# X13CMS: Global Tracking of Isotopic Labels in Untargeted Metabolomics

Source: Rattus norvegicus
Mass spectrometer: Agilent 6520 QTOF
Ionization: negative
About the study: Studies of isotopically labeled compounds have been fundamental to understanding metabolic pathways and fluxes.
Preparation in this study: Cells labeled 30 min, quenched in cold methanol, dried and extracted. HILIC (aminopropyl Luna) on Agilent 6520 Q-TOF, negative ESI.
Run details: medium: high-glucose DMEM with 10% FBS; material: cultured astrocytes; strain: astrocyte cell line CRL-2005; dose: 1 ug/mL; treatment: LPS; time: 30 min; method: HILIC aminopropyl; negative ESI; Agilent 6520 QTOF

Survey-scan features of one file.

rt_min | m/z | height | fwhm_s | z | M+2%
21.98 | 702.412 | 3.4e3 | 53 | - | -
21.98 | 646.452 | 2.8e3 | 63 | - | -
22.00 | 566.525 | 8.0e3 | 60 | - | -
22.00 | 212.019 | 6.3e3 | 94 | - | -
22.00 | 223.041 | 4.3e3 | 27 | - | -
22.00 | 704.411 | 2.4e3 | 36 | - | -
22.01 | 908.236 | 4.4e3 | 57 | - | -
22.01 | 904.243 | 3.1e3 | 57 | - | -
22.01 | 756.375 | 2.5e3 | 38 | - | -
22.01 | 912.236 | 2.5e3 | 21 | - | -
22.03 | 700.414 | 4.5e3 | 48 | - | -
22.03 | 910.238 | 3.5e3 | 58 | - | -
22.03 | 430.640 | 3.1e3 | 71 | - | -
22.03 | 776.343 | 2.8e3 | 53 | - | -
22.03 | 596.501 | 2.5e3 | 7 | - | -
22.05 | 564.528 | 5.9e3 | 60 | - | -
22.06 | 568.522 | 6.7e3 | 69 | - | -
22.06 | 638.461 | 4.4e3 | 73 | - | -
22.08 | 434.634 | 7.8e3 | 81 | - | -
22.08 | 640.457 | 7.3e3 | 77 | - | -
22.08 | 644.453 | 5.0e3 | 75 | - | -
22.09 | 298.750 | 1.3e4 | 83 | - | -
22.09 | 436.632 | 5.2e3 | 80 | - | -
22.09 | 698.417 | 3.9e3 | 49 | - | -
22.09 | 730.382 | 2.9e3 | 20 | - | -
22.11 | 432.637 | 7.2e3 | 80 | - | -
22.11 | 774.346 | 2.7e3 | 56 | - | -
22.17 | 922.213 | 3.5e3 | 70 | - | -
22.17 | 772.349 | 2.4e3 | 51 | - | -
22.19 | 166.859 | 1.2e4 | 84 | - | -
22.19 | 448.611 | 7.1e3 | 73 | - | -
22.19 | 718.388 | 3.4e3 | 69 | - | -
22.20 | 642.454 | 6.8e3 | 76 | - | -
22.20 | 170.854 | 5.1e3 | 83 | - | -
22.20 | 924.210 | 3.7e3 | 69 | - | -
22.22 | 510.564 | 7.4e3 | 75 | - | -
22.22 | 134.943 | 7.3e3 | 81 | - | -
22.22 | 304.741 | 6.8e3 | 80 | - | -
22.22 | 920.218 | 2.6e3 | 68 | - | -
22.22 | 454.603 | 2.5e3 | 67 | - | -
